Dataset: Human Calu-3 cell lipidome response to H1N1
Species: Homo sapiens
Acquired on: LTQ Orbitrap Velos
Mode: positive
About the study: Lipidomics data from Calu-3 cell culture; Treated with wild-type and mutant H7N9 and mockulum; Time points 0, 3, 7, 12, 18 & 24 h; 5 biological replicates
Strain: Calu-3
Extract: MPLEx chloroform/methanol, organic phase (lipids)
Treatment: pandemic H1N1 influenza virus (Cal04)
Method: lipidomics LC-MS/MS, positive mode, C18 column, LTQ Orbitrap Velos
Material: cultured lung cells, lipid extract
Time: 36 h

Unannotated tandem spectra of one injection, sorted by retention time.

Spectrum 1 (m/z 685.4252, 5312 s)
# mass/charge	Height
208.1845	38
341.0186	90
342.1332	77
351.3441	36
354.9979	160
356.0545	139
371.3101	66
411.2877	47
429.0594	569
430.0693	999
440.9720	55
469.3204	56
499.2876	54
523.4734	36
538.6107	41
565.5992	68
579.2211	37
597.5328	58
600.1893	139
625.3287	183
626.6490	41
627.4135	74
641.6600	51
648.9842	61
658.6720	67
667.2688	554
668.3740	198

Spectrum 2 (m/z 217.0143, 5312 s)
# mass/charge	Height
95.0594	9
98.9743	11
111.0426	66
114.0900	78
115.0489	13
115.9223	36
129.0678	9
133.0990	13
138.9913	20
141.9198	11
147.1147	10
155.0681	227
156.9485	11
157.0949	57
157.9326	162
158.0100	23
158.1156	12
158.9453	217
159.1134	10
161.1311	12
171.1147	12
173.0784	120
174.9685	14
175.1469	11
175.9430	16
175.9832	23
176.0140	21
177.0062	34
181.9948	9
189.0874	13
189.1249	12
199.0950	25
199.1458	12
217.0150	999

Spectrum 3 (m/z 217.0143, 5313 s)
# mass/charge	Height
113.0364	31
115.0735	40
144.0559	23
147.1472	68
155.2032	99
157.1613	999
158.0419	73
161.1086	63
173.1799	223
174.1276	46
175.1046	105
176.0118	49
183.1580	21
193.2484	21
199.1279	277

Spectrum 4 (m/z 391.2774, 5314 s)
# mass/charge	Height
113.0968	239
148.9637	828
166.9692	176
260.9914	255
279.1241	999
373.3055	35

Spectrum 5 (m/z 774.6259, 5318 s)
# mass/charge	Height
166.0641	20
184.0608	999
291.2743	24
385.2958	25
399.1740	21
414.3429	41
457.2856	23
482.4363	21
500.5983	20
510.5094	33
548.6190	31
573.3002	27
579.9179	26
633.5938	37
642.1284	55
646.7691	23
657.3507	20
662.5651	38
682.2787	28
689.1626	34
713.3832	22
714.4116	51
716.0917	53
724.8625	22
731.5862	165
756.6807	219
757.4911	58
758.5687	25

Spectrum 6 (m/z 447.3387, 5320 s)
# mass/charge	Height
120.0059	53
145.9317	77
149.0210	999
151.8186	60
336.9760	73
397.9871	68

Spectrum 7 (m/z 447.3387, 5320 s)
# mass/charge	Height
85.0471	103
99.1095	106
141.0909	704
149.0691	66
167.0249	23
289.1276	999
307.1292	303
387.2364	59
401.1445	27
405.1823	26
429.4306	123
430.2780	31

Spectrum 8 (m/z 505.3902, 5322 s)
# mass/charge	Height
181.0929	55
221.0872	73
269.2294	44
305.2528	46
319.7126	62
321.1815	58
339.3474	40
347.1344	41
351.2072	40
362.2167	61
363.3705	42
376.4206	47
379.2354	108
386.4010	104
403.4094	93
411.3615	61
417.3028	124
420.8156	153
423.1034	41
431.4303	65
445.1920	614
446.6544	241
447.3126	304
452.0381	38
459.4221	129
461.1836	45
462.5675	67
465.2555	46
467.3605	61
469.5734	238
475.2981	45
476.1782	60
487.5573	999
488.4453	435
489.2194	146
496.6952	348

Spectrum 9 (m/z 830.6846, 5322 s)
# mass/charge	Height
184.0477	999
538.8314	21
557.3938	25
574.8459	77
576.6671	22
750.6016	24
770.7122	56
772.3094	24
773.3351	42
812.6445	124
813.6360	35

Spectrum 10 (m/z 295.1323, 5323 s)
# mass/charge	Height
95.0845	490
109.0998	560
116.9669	237
121.0998	235
123.0793	419
123.1155	229
137.0939	221
137.1053	194
137.1308	184
137.9984	999
149.1300	266
161.9985	309
173.0295	156
179.0244	934
180.9138	213
193.0292	207
207.0969	396
207.9702	316
208.9803	172
222.9732	293
223.9878	239
224.9758	409
235.0518	218
235.1243	159
237.0527	207
251.0030	285
251.9869	364
277.1341	361
277.1585	290
277.1931	628
277.2338	204
277.9992	176
278.2823	169

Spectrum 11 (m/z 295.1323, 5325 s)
# mass/charge	Height
101.0533	37
108.9188	29
121.0821	41
123.1438	55
125.1064	38
137.0469	70
138.9748	47
153.1828	36
156.9812	45
161.1039	49
163.1658	28
165.0889	37
177.1169	98
179.0266	104
181.0142	45
195.1996	49
207.1945	90
209.1914	39
211.2499	65
217.1298	32
221.1664	49
225.2169	39
231.1654	48
233.1739	29
235.0341	219
236.1677	127
237.1083	453
239.0142	49
241.1909	33
249.2387	162
252.1783	40
253.1850	92
259.1624	118
277.1647	999
278.0888	148
279.1534	44

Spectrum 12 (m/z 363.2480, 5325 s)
# mass/charge	Height
95.0843	104
107.9657	67
109.0994	78
111.1148	52
119.9138	46
123.0773	57
123.1152	93
133.0835	83
139.9955	76
149.0211	651
195.0269	52
195.1215	58
206.9633	98
207.9647	96
220.9444	479
222.9738	242
223.9749	123
224.9762	197
228.8231	50
242.9413	998
251.0431	239
262.9908	579
264.9953	225
265.9982	70
266.9981	949
302.9719	207
305.0369	999
307.1045	152
320.9616	72
345.2239	59
345.3403	55
351.9925	67

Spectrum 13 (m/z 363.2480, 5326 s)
# mass/charge	Height
99.1382	241
148.9833	100
191.1337	20
195.1455	75
233.1303	44
245.1895	20
247.0650	999
251.1565	24
253.1591	24
259.2341	22
265.1602	213
281.2459	51
285.0982	24
293.2831	33
302.9587	478
303.9695	80
305.0431	254
306.1622	32
307.2741	29
317.1698	66
319.0715	50
320.1849	41
321.1638	62
327.2879	74
331.1105	25
345.2043	362
346.1915	131

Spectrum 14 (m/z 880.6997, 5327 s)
# mass/charge	Height
124.9978	23
146.9795	380
184.0704	999
675.6539	264
697.6358	148
821.6254	606
880.7114	74

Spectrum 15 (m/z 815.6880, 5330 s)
# mass/charge	Height
184.0724	999
309.1916	88
337.3098	101
361.2780	57
412.4767	55
449.1856	71
453.2775	80
481.2825	91
495.3371	77
496.1699	64
515.2161	57
519.4330	83
527.5413	52
559.6127	123
565.7977	105
573.6067	80
593.8088	82
608.4757	62
630.7478	50
642.3961	75
657.3627	70
674.7144	81
683.5286	67
714.5436	104
727.4926	116
730.5250	96
741.8429	132
755.5721	319
756.4968	168
757.3395	231
771.4891	96
779.7753	209
783.2728	76
797.5212	578
798.5492	440
806.3998	141

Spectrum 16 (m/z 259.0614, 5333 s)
# mass/charge	Height
111.1254	31
139.1352	56
143.1491	42
148.9925	29
156.8049	45
158.0971	36
159.1361	111
160.1765	57
163.0876	90
168.9762	54
171.0968	75
173.0373	40
174.1440	146
175.1488	235
184.1826	44
185.1140	75
187.1399	41
190.1467	57
193.2145	94
199.1127	545
199.8766	31
201.0422	80
203.1404	61
213.2138	231
215.0391	151
217.1053	287
218.1839	55
222.8166	65
227.1089	230
229.0696	74
230.2762	91
231.1491	181
240.1462	63
241.2280	999
242.1324	333
244.9657	43

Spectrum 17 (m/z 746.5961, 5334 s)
# mass/charge	Height
184.0468	999
482.4723	22
547.4160	159
605.6180	356
657.7203	23
683.6836	21
686.4114	62
687.4474	24
688.1000	31
702.7845	23
703.6410	37
711.3488	21
728.1666	86
729.0332	115
729.7690	67

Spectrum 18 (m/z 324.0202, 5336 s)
# mass/charge	Height
204.1894	24
263.9630	999
264.9416	474
266.0418	36
277.3397	25
305.3266	51
306.2320	137
307.1877	87

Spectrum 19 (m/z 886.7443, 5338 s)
# mass/charge	Height
184.0913	999
186.1342	100
290.1080	68
408.4070	55
464.4421	112
478.3914	146
500.2769	107
546.4201	75
580.5702	89
631.6748	72
665.5399	55
684.8556	115
703.6730	51
720.7996	107
723.4399	55
732.7145	78
733.3848	91
736.5327	71
745.5599	81
756.3018	77
758.5160	54
795.2953	82
798.6404	106
799.6669	136
801.0548	119
802.2119	67
804.6198	98
806.4808	90
825.9414	194
826.7134	196
827.6718	181
829.3801	169
864.3406	124
867.9258	217
868.6493	509
869.4841	594

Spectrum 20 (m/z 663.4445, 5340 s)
# mass/charge	Height
439.1967	131
495.2588	999
551.3200	725
607.3820	188
663.4476	23

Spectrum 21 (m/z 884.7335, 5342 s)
# mass/charge	Height
183.9950	999
355.1866	26
576.6598	25
577.6490	28
587.5061	32
599.6707	39
600.5638	29
601.4088	31
602.6243	49
612.2392	49
615.6129	23
618.6428	24
620.5106	38
627.7339	64
684.9736	24
699.2069	62
701.9796	27
741.5541	22
756.8770	35
799.5924	55
810.5881	33
811.7546	29
821.4764	26
823.9342	54
824.8265	104
825.7770	24
826.7312	52
840.5573	23
848.3219	36
849.6805	37
866.2994	138
867.4163	72
868.5035	71
875.4069	44
876.1932	28
882.9124	27

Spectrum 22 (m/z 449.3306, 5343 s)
# mass/charge	Height
141.0596	70
179.1104	95
193.2177	44
221.0771	36
237.2680	35
260.1405	38
270.1658	32
275.3018	41
278.1264	38
289.1682	53
290.2633	115
291.2143	72
305.1426	55
308.1697	36
309.2115	34
333.2410	57
353.1889	41
361.2715	66
363.9915	53
388.1877	33
389.1652	422
390.1754	120
391.0345	454
392.2319	79
404.3058	42
405.2660	128
406.1358	118
407.1127	107
408.0827	44
413.3167	130
414.1222	37
431.3332	999
432.3085	331
433.0852	53
440.2672	103
440.8822	41

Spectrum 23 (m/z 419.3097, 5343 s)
# mass/charge	Height
107.9807	40
109.0994	108
117.0683	65
123.1163	71
135.0785	274
149.0213	999
196.9614	64
198.0625	53
205.9596	85
207.9642	85
224.9761	57
254.9044	44
266.9799	77
270.7637	47
275.9691	105
318.9644	140
347.9941	46
359.0415	85
360.8335	572
361.1717	104
401.3690	53

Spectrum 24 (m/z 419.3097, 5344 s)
# mass/charge	Height
71.0176	22
127.0708	472
149.1105	112
166.9864	24
261.1899	36
271.3303	25
275.0560	999
279.1749	32
291.0774	22
293.1352	384
301.1821	28
359.1268	195
360.2021	22
361.1865	61
362.2552	30
373.3866	32
375.1908	41
377.2281	38
378.1906	25
391.2340	22
401.2609	340
402.1938	183

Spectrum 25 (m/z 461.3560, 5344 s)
# mass/charge	Height
95.0842	110
97.0999	66
109.0997	70
123.1152	44
133.0987	35
135.1144	44
137.1304	41
137.9984	163
142.8876	36
149.0211	340
161.9977	73
179.0241	79
205.9687	55
206.9793	54
207.9679	82
222.9730	999
223.9743	354
224.9751	220
226.0481	34
279.0080	32
300.2220	29
300.8046	29
378.9029	33
403.2265	55
443.3099	40
458.7103	31
459.1863	37

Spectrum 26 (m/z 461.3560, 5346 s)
# mass/charge	Height
85.0341	55
99.0908	57
141.0621	218
261.3079	51
289.1705	255
303.1127	358
305.2276	45
307.2246	131
309.2451	80
321.2029	183
329.1687	112
334.1708	45
349.2280	52
373.2524	76
377.3610	61
379.1468	59
384.4561	88
387.2908	110
401.0832	733
402.2404	79
403.2270	941
405.3519	65
411.8980	67
415.3580	50
416.2711	47
417.1825	63
418.2588	93
419.0191	229
425.2574	47
426.2770	53
443.2715	999
444.2420	334
445.4046	139
452.3562	108
452.9697	83
459.2904	110

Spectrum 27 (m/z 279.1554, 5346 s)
# mass/charge	Height
93.0687	85
95.0842	258
107.0843	113
109.1002	209
121.0992	201
123.0794	161
123.1156	163
133.0979	93
135.0779	87
135.1151	131
137.0943	77
137.1314	153
149.0211	999
159.1178	81
182.9906	155
191.1033	110
201.0428	119
205.9702	326
206.9702	172
207.9718	287
218.9040	242
219.0360	422
221.1127	97
222.9733	251
233.1131	126
236.9996	213
261.1364	158
261.1622	168
261.2153	229
261.2542	102

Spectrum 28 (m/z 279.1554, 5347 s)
# mass/charge	Height
106.0353	27
136.9924	20
149.0544	117
167.1017	130
174.0702	23
175.1104	37
177.1170	35
181.1308	43
185.1875	31
189.1686	21
193.2321	49
203.0958	28
205.0393	745
207.1768	25
208.0836	64
215.1866	42
219.1206	155
221.1285	55
225.2737	22
230.2703	27
233.1698	195
235.1833	193
236.1985	75
237.2404	69
241.1375	28
243.2776	174
244.2503	45
251.3153	100
261.1803	999
262.1922	135

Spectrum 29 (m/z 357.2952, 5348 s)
# mass/charge	Height
95.0840	74
115.0374	999
115.1333	48
116.9655	62
123.0432	47
123.0782	56
133.0469	57
137.1296	52
151.0623	46
179.1086	56
195.0277	68
196.9522	63
207.9611	63
224.9752	129
255.7240	46
256.7578	48
273.9739	105
274.9606	62
287.0018	198
296.9134	109
314.9214	176
315.0044	147
332.9308	123
338.2737	48
339.1919	67
339.2250	122
350.9424	70

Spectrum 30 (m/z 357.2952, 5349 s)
# mass/charge	Height
113.1487	134
115.0961	280
133.0527	280
136.9978	62
174.9772	51
196.0717	64
202.0363	48
205.1437	63
209.1315	102
218.9996	55
227.0986	244
228.0950	75
238.9230	49
241.1281	114
245.1631	999
251.1704	55
257.1786	51
263.3092	63
265.1820	46
267.1375	42
269.0465	75
273.1226	77
283.2237	214
285.1587	72
297.0226	305
299.0665	208
311.3196	161
312.8981	112
314.0698	44
315.1602	137
321.2469	78
323.1158	96
339.2591	648
340.3031	217
340.9633	72
348.9834	56

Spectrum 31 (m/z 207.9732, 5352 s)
# mass/charge	Height
98.1035	116
109.1082	71
134.9538	255
135.9776	360
151.0197	813
152.0998	90
162.0707	232
165.0704	411
166.0958	325
166.9760	176
180.2095	515
190.2086	915
191.0887	999

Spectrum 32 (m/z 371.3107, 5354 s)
# mass/charge	Height
95.0837	58
101.0584	330
104.9909	221
105.0319	35
106.0847	101
111.0424	668
116.9663	330
123.0393	45
123.1168	33
129.0528	591
133.0839	241
135.0787	39
147.0627	64
149.0758	32
195.0331	999
222.9738	44
236.7284	31
265.0250	44
266.9935	49
268.2589	159
268.9446	83
275.2662	42
285.0058	266
285.9024	139
294.1593	34
307.7593	32
310.9893	57
329.0810	77
353.2490	55
353.3163	53
355.0659	69

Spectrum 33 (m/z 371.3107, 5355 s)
# mass/charge	Height
111.0936	40
129.0554	184
147.0120	178
241.2072	304
259.1387	999
268.3098	59
288.9566	53
296.9893	30
311.0885	98
313.1018	35
313.9567	24
327.1374	24
328.3769	24
329.1451	44
335.2413	24
353.1789	217
354.2337	145
355.0704	372

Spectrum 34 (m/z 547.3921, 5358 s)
# mass/charge	Height
95.0840	23
109.0997	26
120.9945	20
121.0632	31
133.0841	114
134.0878	30
165.0891	23
177.1103	28
179.0239	33
193.0099	116
205.9586	29
247.2014	23
248.2041	36
263.0150	86
264.9828	32
291.2271	34
292.2320	32
305.1337	999
467.2095	53
547.3970	32

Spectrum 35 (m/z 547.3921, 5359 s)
# mass/charge	Height
210.1467	21
305.1033	999
323.0725	235
365.1381	20
417.1086	55
435.2746	679
462.0406	25
462.9162	37
473.1969	27
487.1762	106
487.9547	42
489.1936	77
490.3262	26
503.4400	28
511.3559	27
528.7222	38
529.4825	283
530.3416	476
531.2028	34
538.6957	36

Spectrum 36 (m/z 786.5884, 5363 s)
# mass/charge	Height
184.0628	999
247.1745	47
264.2665	32
295.1052	41
392.4055	87
396.2819	39
437.2810	37
441.3241	49
448.3846	41
469.6997	30
503.1710	47
504.4698	49
522.6264	32
556.1896	56
573.9707	31
592.2947	38
601.7056	86
634.4755	36
652.1101	50
656.6837	57
700.3966	31
709.5433	79
712.4160	78
726.7795	156
727.6349	111
728.5034	103
744.2164	37
745.5629	30
751.7205	29
752.4751	31
756.7087	62
768.5236	274
769.6145	210
777.1295	153
778.2021	198
783.2286	37

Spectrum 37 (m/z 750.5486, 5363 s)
# mass/charge	Height
109.0997	22
184.0704	999
185.0739	192
186.0744	67
205.9602	24
315.8948	21
316.8991	28
361.2665	30
387.2829	61
398.9889	135
399.9916	130
400.9907	286

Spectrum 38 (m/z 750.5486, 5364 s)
# mass/charge	Height
184.0265	543
185.0123	118
361.2787	206
364.2619	696
387.2396	245
390.1852	505
404.3425	85
444.3807	74
459.2210	97
464.3341	78
479.4417	94
493.8033	97
507.4499	94
591.6431	91
596.5109	81
609.5955	92
622.6869	156
637.5754	76
663.6824	153
664.6418	73
665.3804	165
672.7438	146
674.6989	122
689.3723	121
690.4456	418
691.8491	711
692.9452	436
707.1117	287
707.7465	171
714.0350	167
715.0642	115
715.7014	75
720.2939	95
732.2499	999
733.4724	552
740.8895	114

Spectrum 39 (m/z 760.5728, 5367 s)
# mass/charge	Height
183.9933	999
281.1177	34
283.1423	22
431.0924	35
503.2215	21
504.4145	39
505.1679	70
547.4611	103
619.7031	41
675.2869	35
700.6227	51
702.5720	57
703.3390	21
742.1743	54
743.4042	117

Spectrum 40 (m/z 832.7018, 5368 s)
# mass/charge	Height
184.0200	999
184.9555	64
310.1041	29
355.0977	61
503.2148	31
524.5317	25
535.7070	25
567.6022	31
576.8260	23
720.9698	33
745.5631	43
770.7747	50
772.6167	164
773.5377	93
788.5564	35
796.3612	30
797.6375	22
801.1028	24
814.4111	134
815.4298	110
